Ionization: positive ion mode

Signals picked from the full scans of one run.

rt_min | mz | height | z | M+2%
17.31 | 1357.906 | 1.2e1 | - | -
17.32 | 619.585 | 5.3e1 | - | -
17.32 | 642.578 | 4.5e1 | - | -
17.32 | 844.640 | 4.1e1 | - | -
17.32 | 702.408 | 3.4e1 | - | -
17.32 | 718.710 | 2.7e1 | - | -
17.32 | 686.641 | 2.6e1 | - | -
17.32 | 598.487 | 1.7e1 | - | -
17.33 | 721.511 | 3.5e1 | - | -
17.33 | 170.096 | 1.4e1 | - | -
17.34 | 562.529 | 4.9e1 | - | -
17.34 | 385.296 | 3.4e1 | - | -
17.34 | 535.491 | 3.2e1 | - | -
17.34 | 273.170 | 3.0e1 | - | -
17.34 | 525.515 | 2.9e1 | - | -
17.34 | 520.481 | 2.9e1 | - | -
17.34 | 391.289 | 2.8e1 | - | -
17.34 | 585.521 | 2.4e1 | - | -
17.34 | 514.527 | 2.2e1 | - | -
17.34 | 494.463 | 1.9e1 | - | -
17.34 | 554.559 | 5.4e1 | - | -
17.34 | 600.531 | 4.5e1 | - | -
17.34 | 656.604 | 4.0e1 | - | -
17.34 | 631.587 | 3.7e1 | - | -
17.34 | 522.497 | 3.2e1 | - | -
17.34 | 700.646 | 3.2e1 | - | -
17.34 | 712.655 | 2.7e1 | - | -
17.34 | 498.499 | 2.5e1 | - | -
17.34 | 124.091 | 1.6e1 | - | -
17.34 | 804.571 | 1.2e1 | - | -
17.35 | 591.554 | 5.0e1 | - | -
17.35 | 567.554 | 4.9e1 | - | -
17.35 | 565.546 | 4.7e1 | - | -
17.35 | 577.535 | 4.6e1 | - | -
17.35 | 637.627 | 4.5e1 | - | -
17.35 | 698.657 | 3.0e1 | - | -
17.35 | 452.398 | 2.1e1 | - | -
17.35 | 526.424 | 2.1e1 | - | -
17.35 | 102.092 | 2.1e1 | - | -
17.36 | 579.564 | 5.1e1 | - | -
17.36 | 605.582 | 4.6e1 | - | -
17.36 | 647.612 | 3.8e1 | - | -
17.36 | 675.654 | 3.0e1 | - | -
17.36 | 659.623 | 2.9e1 | - | -
17.36 | 735.713 | 1.4e1 | - | -
17.37 | 663.653 | 3.7e1 | - | -
17.37 | 741.679 | 1.4e1 | - | -
17.38 | 629.550 | 3.4e1 | - | -
17.38 | 530.454 | 2.2e1 | - | -
17.38 | 419.318 | 1.9e1 | - | -
17.39 | 704.699 | 4.5e1 | - | -
17.39 | 571.500 | 2.6e1 | - | -
17.39 | 588.530 | 5.3e1 | - | -
17.39 | 357.264 | 5.2e1 | - | -
17.39 | 583.597 | 3.5e1 | - | -
17.39 | 587.529 | 3.4e1 | - | -
17.39 | 685.642 | 3.0e1 | - | -
17.39 | 339.341 | 2.4e1 | - | -
17.39 | 480.439 | 2.0e1 | - | -
17.39 | 790.607 | 1.4e1 | - | -
17.39 | 457.334 | 1.3e1 | - | -
17.39 | 170.091 | 1.0e1 | - | -
17.40 | 574.524 | 4.8e1 | - | -
17.40 | 589.542 | 4.4e1 | - | -
17.40 | 684.625 | 3.8e1 | - | -
17.40 | 651.660 | 3.0e1 | - | -
17.40 | 749.530 | 2.1e1 | - | -
17.41 | 559.499 | 3.2e1 | - | -
17.41 | 526.540 | 3.1e1 | - | -
17.41 | 542.563 | 2.2e1 | - | -
17.41 | 756.703 | 2.1e1 | - | -
17.42 | 565.536 | 4.8e1 | - | -
17.42 | 601.536 | 4.4e1 | - | -
17.42 | 705.538 | 3.5e1 | - | -
17.42 | 313.239 | 2.8e1 | - | -
17.42 | 371.276 | 2.6e1 | - | -
17.42 | 421.327 | 2.1e1 | - | -
17.42 | 394.338 | 1.2e1 | - | -
17.43 | 595.585 | 4.8e1 | - | -
17.43 | 627.552 | 3.2e1 | - | -
17.43 | 514.515 | 1.4e1 | - | -
17.43 | 105.956 | 1.1e1 | - | -
17.44 | 548.504 | 5.0e1 | - | -
17.44 | 688.656 | 4.9e1 | - | -
17.44 | 561.509 | 4.2e1 | - | -
17.44 | 534.492 | 4.2e1 | - | -
17.44 | 686.648 | 4.0e1 | - | -
17.44 | 539.521 | 3.4e1 | - | -
17.44 | 512.510 | 3.3e1 | - | -
17.44 | 584.485 | 2.4e1 | - | -
17.44 | 479.425 | 1.1e1 | - | -
17.45 | 607.590 | 5.4e1 | - | -
17.45 | 603.551 | 5.0e1 | - | -
17.45 | 524.504 | 4.6e1 | - | -
17.45 | 698.214 | 3.6e1 | - | -
17.45 | 625.638 | 3.3e1 | - | -
17.45 | 217.104 | 3.0e1 | - | -
17.45 | 556.568 | 3.0e1 | - | -
17.45 | 685.196 | 1.9e1 | - | -
17.45 | 261.136 | 1.5e1 | - | -
